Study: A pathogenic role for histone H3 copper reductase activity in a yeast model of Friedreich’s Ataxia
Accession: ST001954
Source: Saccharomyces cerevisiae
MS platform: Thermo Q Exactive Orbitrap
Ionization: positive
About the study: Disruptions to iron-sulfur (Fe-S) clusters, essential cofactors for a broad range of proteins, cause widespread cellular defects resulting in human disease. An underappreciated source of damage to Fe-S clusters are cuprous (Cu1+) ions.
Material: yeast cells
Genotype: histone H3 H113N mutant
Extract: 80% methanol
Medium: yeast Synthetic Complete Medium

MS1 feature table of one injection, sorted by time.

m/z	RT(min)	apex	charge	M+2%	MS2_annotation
311.1460	4.38	1.9e6	1	-
137.0458	4.42	1.1e8	1	-
139.0978	4.42	1.7e7	1	-
305.1705	4.42	3.2e6	1	-
273.0841	4.42	3.1e6	1	-
132.0868	4.42	2.1e6	-	-
359.2650	4.42	1.6e6	1	-
162.0760	4.47	1.6e8	-	-
268.1403	4.47	2.9e7	1	1
86.0970	4.47	1.5e7	-	-
148.0968	4.47	5.7e6	1	-	C6H14NO3+
132.1418	4.47	3.0e6	-	-
132.0957	4.47	2.4e6	-	-
138.0430	4.47	1.6e6	-	-
116.0709	4.52	6.3e6	-	-	C5H10NO2+
295.0661	4.52	3.9e6	1	-
159.0278	4.52	3.4e6	1	-
132.0612	4.52	2.9e6	1	-
175.0017	4.52	1.9e6	-	-
298.1144	4.57	1.9e7	1	2
132.0855	4.57	3.9e6	1	-
132.0623	4.57	2.9e6	1	-
132.1437	4.57	2.1e6	1	-
162.1326	4.57	1.6e6	-	-
162.0760	4.61	4.7e8	-	-	Glutamic acid gamma methyl ester, C6H11NO4 [M+H]+
132.1020	4.61	4.3e8	1	-
345.1303	4.61	5.0e6	1	-
145.0495	4.61	4.5e6	-	-	C6H9O4+
394.1467	4.61	2.1e6	1	-
227.1138	4.61	1.5e6	-	-
209.0921	4.66	3.1e7	1	-	Kynurenine, C10H12N2O3 [M+H]+
86.0970	4.66	1.9e7	1	-
258.1083	4.66	7.1e6	1	-	C10H16N3O5+
132.1173	4.66	3.5e6	1	-
162.0969	4.66	3.4e6	-	-
132.0839	4.66	3.2e6	1	-
132.0971	4.66	3.1e6	-	-
132.0978	4.66	2.7e6	-	-
133.0994	4.66	1.6e6	1	-
162.1025	4.66	1.5e6	-	-
133.1053	4.71	3.1e7	1	1
198.0873	4.71	1.3e7	1	-	N-Acetylhistidine, C8H11N3O3 [M+H]+
221.0920	4.71	5.8e6	1	-
132.0966	4.71	3.4e6	-	-
132.1190	4.71	3.2e6	1	-
132.1072	4.71	2.8e6	-	-
192.0655	4.71	2.7e6	1	-
184.0581	4.71	1.5e6	-	-
204.1231	4.75	4.9e6	1	-	C9H18NO4+
162.0542	4.75	4.5e6	1	-
162.0206	4.75	3.2e6	1	-
132.0612	4.75	2.7e6	-	-
132.1061	4.75	2.5e6	-	-
144.0655	4.75	2.4e6	-	-
373.1637	4.75	2.0e6	1	-
116.0709	4.80	9.5e6	1	-
145.0496	4.80	5.4e6	1	-	C6H9O4+
150.0775	4.80	4.7e6	1	-
162.1302	4.80	3.8e6	-	-
162.0817	4.80	3.4e6	1	-
477.1728	4.80	2.6e6	1	-
163.0732	4.80	2.1e6	-	-
162.1056	4.80	1.6e6	-	-
162.0831	4.85	4.0e6	1	4
162.0519	4.85	3.5e6	1	-
162.0224	4.85	2.7e6	1	-
162.0669	4.85	1.5e6	-	-
162.0760	4.89	5.9e8	1	1	Glutamic acid gamma methyl ester, C6H11NO4 [M+H]+
130.0501	4.89	1.3e7	1	-
430.1567	4.94	2.3e7	1	3
350.1556	4.94	5.4e6	1	-
162.0689	4.94	4.9e6	-	-
162.0481	4.94	2.6e6	-	-
162.0851	4.94	1.8e6	-	-
285.1184	4.94	1.5e6	-	-
118.0865	4.99	9.8e6	1	-
400.1825	4.99	5.1e6	1	-
102.0554	4.99	4.3e6	-	-
144.0656	4.99	2.7e6	1	-
320.1814	4.99	2.1e6	1	-
537.1688	5.03	9.3e6	1	5
104.0533	5.03	3.8e6	-	-
120.0658	5.03	3.7e6	-	-	C4H10NO3+
269.0879	5.08	9.4e7	1	1
137.0458	5.08	8.8e7	1	-
150.0512	5.08	1.6e6	-	-
418.1389	5.17	7.3e6	1	4
150.0368	5.17	2.9e6	1	5
473.1779	5.22	1.6e7	1	4
104.0533	5.22	5.5e6	1	6	C4H10NS+
150.0775	5.22	3.1e6	-	-
150.0092	5.22	2.5e6	1	-
253.1294	5.22	2.2e6	1	-
227.1139	5.22	1.6e6	-	-
150.0584	5.27	3.9e8	1	5	Methionine, C5H11NO2S [M+H]+
133.0319	5.27	3.0e7	1	4	C5H9O2S+
151.0616	5.27	2.2e7	1	5
104.0533	5.27	6.1e6	1	6	C4H10NS+
338.1377	5.27	2.7e6	1	4
213.0985	5.27	1.9e6	1	4
